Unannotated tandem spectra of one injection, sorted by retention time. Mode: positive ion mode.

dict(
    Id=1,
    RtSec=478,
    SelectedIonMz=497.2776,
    mz_values=[90.973,133.082,158.966,441.208,497.279],
    intensity_values=[3584,4780,4653,6665,10000]
)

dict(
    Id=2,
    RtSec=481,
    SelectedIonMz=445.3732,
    mz_values=[135.114,165.091,219.153,319.193,445.378],
    intensity_values=[643,2330,464,488,10000]
)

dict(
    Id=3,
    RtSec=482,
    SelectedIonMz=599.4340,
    mz_values=[319.193,320.197,337.204,338.206,339.209,355.216,356.218],
    intensity_values=[5029,1229,10000,2378,445,1415,321]
)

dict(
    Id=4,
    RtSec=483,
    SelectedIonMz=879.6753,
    mz_values=[319.193,320.202,337.203,338.206,339.209,355.214,521.323,599.434,600.435,601.447],
    intensity_values=[3594,433,10000,1971,234,1661,292,1101,540,224]
)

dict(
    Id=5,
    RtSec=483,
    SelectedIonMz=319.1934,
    mz_values=[71.951,81.075,97.965,110.973,119.014,128.985,137.132,221.085,239.098,257.104,319.195],
    intensity_values=[961,873,1110,4482,1050,3801,873,917,1006,2367,10000]
)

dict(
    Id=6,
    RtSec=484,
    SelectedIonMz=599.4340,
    mz_values=[123.042,319.195,320.197,321.201,337.205,338.208,341.199,355.214,356.218],
    intensity_values=[248,5264,1249,372,10000,2810,240,1328,316]
)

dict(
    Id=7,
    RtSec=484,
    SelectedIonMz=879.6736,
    mz_values=[175.036,319.193,320.189,337.206,338.208,339.210,355.217,599.435,600.422,600.464],
    intensity_values=[301,4475,392,10000,3008,460,1199,1704,374,356]
)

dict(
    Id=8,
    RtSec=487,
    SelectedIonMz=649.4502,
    mz_values=[225.034,265.262,337.271,338.272,369.208,370.199,387.219,631.512,646.421,647.450],
    intensity_values=[662,618,10000,2133,3933,679,1558,505,522,514]
)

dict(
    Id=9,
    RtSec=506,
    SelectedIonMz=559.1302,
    mz_values=[73.043,75.043,223.062,225.042,226.060,281.053,285.005,287.014,299.062,301.055,301.209,356.065,357.066,358.066,557.415,559.131],
    intensity_values=[197,216,393,346,208,302,194,249,169,327,166,197,534,219,172,10000]
)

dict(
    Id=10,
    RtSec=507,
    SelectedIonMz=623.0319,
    mz_values=[125.990,290.923,311.949,331.954,349.966,351.957,393.970,413.976,415.974,455.987,457.979,475.992,477.988,478.979,540.005,541.010,558.016,623.032],
    intensity_values=[768,447,421,1329,447,683,1730,1339,1399,1565,545,1907,2982,649,8902,722,3369,10000]
)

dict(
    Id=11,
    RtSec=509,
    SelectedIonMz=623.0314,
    mz_values=[269.933,289.941,329.959,331.952,351.962,353.952,393.971,413.979,415.970,455.990,475.996,477.989,478.990,540.006,541.009,558.018,623.032],
    intensity_values=[627,442,491,585,620,419,1556,1008,1195,2154,1838,2661,566,8316,699,3369,10000]
)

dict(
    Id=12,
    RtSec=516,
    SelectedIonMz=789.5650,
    mz_values=[357.283,358.273,787.323,787.550,789.564],
    intensity_values=[247,235,321,5825,10000]
)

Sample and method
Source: Homo sapiens
Instrument: maXis
Preparation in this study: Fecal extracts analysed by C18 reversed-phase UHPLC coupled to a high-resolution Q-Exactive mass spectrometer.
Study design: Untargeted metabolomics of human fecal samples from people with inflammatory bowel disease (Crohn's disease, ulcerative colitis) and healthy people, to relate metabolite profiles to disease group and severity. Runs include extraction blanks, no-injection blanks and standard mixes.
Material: feces
Clinical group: ulcerative colitis
Data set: IBD Severity Part 2 Human Samples
Keywords: Human, IBD, Fecal, Serum
